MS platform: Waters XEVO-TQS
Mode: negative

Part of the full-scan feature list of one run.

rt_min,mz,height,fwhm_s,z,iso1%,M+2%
10.50,477.635,1.4e6,37,-,-,-
10.50,93.016,1.1e6,55,-,-,-
10.50,249.036,9.0e5,26,-,-,-
10.54,76.945,1.6e6,16,-,-,-
10.54,227.142,1.6e6,61,-,-,-
10.54,292.761,1.3e6,24,-,-,-
10.54,89.046,1.2e6,47,-,-,-
10.54,421.304,1.2e6,21,-,-,-
10.58,632.412,1.4e6,37,-,-,-
10.58,241.226,1.3e6,26,-,-,-
10.58,227.078,1.2e6,16,-,-,-
10.58,268.946,1.1e6,18,-,-,-
10.63,632.540,1.5e6,40,-,-,-
10.63,135.655,1.4e6,71,-,-,-
10.63,452.478,1.0e6,26,-,-,-
10.67,216.899,1.5e6,16,-,-,-
10.67,136.872,1.4e6,55,-,-,-
10.67,280.725,1.4e6,24,-,-,-
10.72,172.724,1.5e6,26,-,-,-
10.72,277.012,1.4e6,47,-,-,-
10.72,140.457,1.2e6,21,-,-,-
10.72,156.847,1.1e6,47,-,-,-
10.72,576.276,1.1e6,55,-,-,-
10.72,137.704,1.1e6,24,-,-,-
10.72,275.092,1.0e6,21,-,-,-
10.76,157.039,1.6e6,21,-,-,-
10.76,264.593,1.4e6,103,-,-,-
10.76,311.070,1.2e6,24,-,-,-
10.76,632.156,1.1e6,16,-,-,-
10.76,168.819,1.1e6,37,-,-,-
10.76,196.732,8.6e5,18,-,-,-
10.80,292.953,1.5e6,34,-,-,-
10.80,576.340,1.4e6,24,-,-,-
10.80,133.671,1.4e6,26,-,-,-
10.80,269.330,1.2e6,84,-,-,-
10.80,480.451,9.9e5,29,-,-,-
10.89,451.838,1.5e6,71,-,-,-
10.89,197.180,1.4e6,21,-,-,-
10.89,135.719,1.2e6,21,-,-,-
10.89,173.108,1.1e6,50,-,-,-
10.89,227.334,1.1e6,18,-,-,-
10.94,421.944,1.7e6,34,-,-,-
10.94,479.555,1.5e6,53,-,-,-
10.94,324.897,1.3e6,24,-,-,-
10.98,268.818,1.6e6,108,-,-,-
10.98,118.753,1.6e6,47,-,-,-
10.98,268.882,1.5e6,69,-,-,-
10.98,367.147,1.1e6,32,-,-,-
11.02,114.592,1.7e6,61,-,-,-
11.02,268.690,1.6e6,47,-,-,-
11.02,451.902,1.5e6,13,-,-,-
11.02,151.597,1.5e6,63,-,-,-
11.02,422.392,1.1e6,21,-,-,-
11.02,92.631,7.2e5,29,-,-,-
11.11,151.661,1.7e6,50,-,-,-
11.11,118.689,1.6e6,53,-,-,-
11.11,248.844,1.1e6,21,-,-,-
11.11,200.958,7.7e5,32,-,-,-
11.16,576.148,1.3e6,37,-,-,-
11.16,134.311,1.3e6,24,-,-,-
11.16,452.030,1.2e6,26,-,-,-
11.20,292.825,1.6e6,13,-,-,-
11.20,152.237,1.5e6,92,-,-,-
11.20,184.952,1.2e6,18,-,-,-
11.20,241.226,1.2e6,32,-,-,-
11.20,452.606,1.0e6,18,-,-,-
11.20,59.914,9.8e5,26,-,-,-
11.20,88.726,8.5e5,21,-,-,-
11.24,631.964,1.4e6,45,-,-,-
11.24,452.286,1.3e6,21,-,-,-
11.24,137.192,1.3e6,63,-,-,-
11.24,137.704,1.2e6,26,-,-,-
11.24,138.024,8.7e5,18,-,-,-
11.29,157.103,1.6e6,40,-,-,-
11.29,154.926,1.6e6,26,-,-,-
11.29,265.361,1.5e6,55,-,-,-
11.29,293.337,1.4e6,61,-,-,-
11.29,311.198,1.2e6,16,-,-,-
11.29,576.532,1.0e6,18,-,-,-
11.33,198.909,1.3e6,32,-,-,-
11.37,274.644,1.4e6,29,-,-,-
11.37,226.822,1.1e6,16,-,-,-
11.37,311.133,9.9e5,24,-,-,-
11.37,147.244,9.8e5,26,-,-,-
11.42,196.988,1.4e6,16,-,-,-
11.42,115.168,1.3e6,24,-,-,-
11.42,137.896,1.2e6,42,-,-,-
11.46,184.824,1.1e6,18,-,-,-
11.46,89.174,1.0e6,18,-,-,-
11.51,146.731,1.6e6,45,-,-,-
11.51,93.272,1.3e6,18,-,-,-
11.51,137.960,1.1e6,29,-,-,-
11.51,324.897,9.1e5,32,-,-,-
11.51,88.854,8.7e5,29,-,-,-
11.51,124.131,7.9e5,26,-,-,-
11.55,118.881,1.5e6,18,-,-,-
11.55,264.721,1.3e6,58,-,-,-
11.55,151.725,1.3e6,29,-,-,-
11.55,268.946,1.2e6,42,-,-,-
11.55,215.042,1.1e6,18,-,-,-
11.55,252.877,1.0e6,21,-,-,-
11.59,297.242,9.2e5,18,-,-,-
11.59,168.691,9.0e5,16,-,-,-
11.59,452.094,7.5e5,24,-,-,-
11.64,135.783,1.5e6,34,-,-,-
11.64,170.996,1.5e6,21,-,-,-
11.64,266.449,1.4e6,32,-,-,-
11.68,269.138,9.2e5,18,-,-,-
11.73,170.932,1.1e6,18,-,-,-
11.73,252.941,1.1e6,24,-,-,-
11.77,254.542,1.7e6,32,-,-,-
11.77,137.128,1.5e6,26,-,-,-
11.77,124.003,1.4e6,47,-,-,-
11.81,119.009,1.2e6,32,-,-,-
11.81,422.136,1.1e6,18,-,-,-
11.81,264.529,8.5e5,18,-,-,-
11.86,227.078,1.5e6,66,-,-,-
11.86,136.168,1.3e6,32,-,-,-
11.86,157.039,1.2e6,13,-,-,-
11.90,172.916,1.4e6,40,-,-,-
11.90,311.133,1.1e6,16,-,-,-
11.90,253.133,1.0e6,24,-,-,-
11.90,181.111,8.7e5,18,-,-,-
11.95,92.759,1.4e6,177,-,-,-
11.95,156.975,1.3e6,26,-,-,-
11.95,498.183,1.3e6,21,-,-,-
11.95,632.412,1.2e6,34,-,-,-
11.95,284.566,1.2e6,71,-,-,-
11.99,151.533,1.4e6,26,-,-,-
12.03,88.726,1.6e6,16,-,-,-
12.03,170.868,1.0e6,24,-,-,-
12.03,116.704,8.4e5,16,-,-,-
12.03,298.970,7.3e5,21,-,-,-
12.08,114.464,1.6e6,32,-,-,-
12.08,168.819,1.6e6,37,-,-,-
12.08,264.657,1.4e6,42,-,-,-
12.08,265.297,1.3e6,68,-,-,-
12.08,174.965,1.3e6,13,-,-,-
12.08,117.025,1.2e6,32,-,-,-
12.08,218.179,9.7e5,21,-,-,-
12.12,136.808,1.6e6,37,-,-,-
12.12,158.960,1.4e6,42,-,-,-
12.12,135.655,1.3e6,76,-,-,-
12.12,88.662,1.3e6,21,-,-,-
12.12,248.908,9.5e5,29,-,-,-
12.12,88.598,9.5e5,18,-,-,-
12.17,146.987,1.7e6,92,-,-,-
12.17,241.098,1.6e6,47,-,-,-
12.17,156.783,1.5e6,13,-,-,-
12.17,135.719,1.4e6,18,-,-,-
12.17,576.084,1.4e6,63,-,-,-
12.17,174.901,1.3e6,37,-,-,-
12.17,59.979,1.1e6,21,-,-,-
12.17,265.425,1.0e6,37,-,-,-
12.21,269.010,1.2e6,26,-,-,-
12.21,576.404,1.2e6,21,-,-,-
12.21,171.700,1.1e6,34,-,-,-
12.25,248.844,1.7e6,13,-,-,-
12.25,116.576,1.3e6,45,-,-,-
12.25,241.162,1.3e6,13,-,-,-
12.25,135.783,1.1e6,16,-,-,-
12.30,180.471,1.6e6,37,-,-,-
12.30,92.631,1.5e6,74,-,-,-
12.30,134.503,1.4e6,24,-,-,-
12.30,137.128,1.4e6,32,-,-,-
12.30,174.581,1.3e6,34,-,-,-
12.34,267.282,1.6e6,29,-,-,-
12.34,89.110,1.2e6,47,-,-,-
12.34,170.740,1.1e6,74,-,-,-
12.34,367.147,8.2e5,18,-,-,-
12.38,325.153,1.1e6,29,-,-,-
12.38,171.508,9.7e5,13,-,-,-
12.43,367.340,1.3e6,11,-,-,-
12.43,218.115,1.2e6,58,-,-,-
12.43,118.817,1.2e6,47,-,-,-
12.47,157.039,1.3e6,18,-,-,-
12.47,217.923,1.3e6,34,-,-,-
12.47,156.527,1.3e6,24,-,-,-
12.47,170.612,1.2e6,32,-,-,-
12.47,123.875,1.1e6,29,-,-,-
12.47,479.555,1.1e6,26,-,-,-
12.47,498.247,1.0e6,18,-,-,-
12.47,452.542,8.4e5,18,-,-,-
12.52,175.157,1.7e6,13,-,-,-
12.52,173.044,1.6e6,55,-,-,-
12.52,269.138,1.4e6,29,-,-,-
12.52,136.552,1.3e6,66,-,-,-
12.52,147.179,1.1e6,26,-,-,-
12.56,116.704,1.5e6,42,-,-,-
12.56,136.168,1.5e6,16,-,-,-
12.56,174.837,1.2e6,18,-,-,-
12.56,123.619,8.2e5,42,-,-,-
12.56,94.616,7.8e5,18,-,-,-
12.60,299.162,1.6e6,47,-,-,-
12.60,156.783,1.4e6,29,-,-,-
12.65,175.221,1.4e6,24,-,-,-
12.65,274.964,1.2e6,40,-,-,-
12.65,137.192,1.2e6,24,-,-,-
12.65,217.731,1.2e6,16,-,-,-
12.65,180.983,1.0e6,24,-,-,-
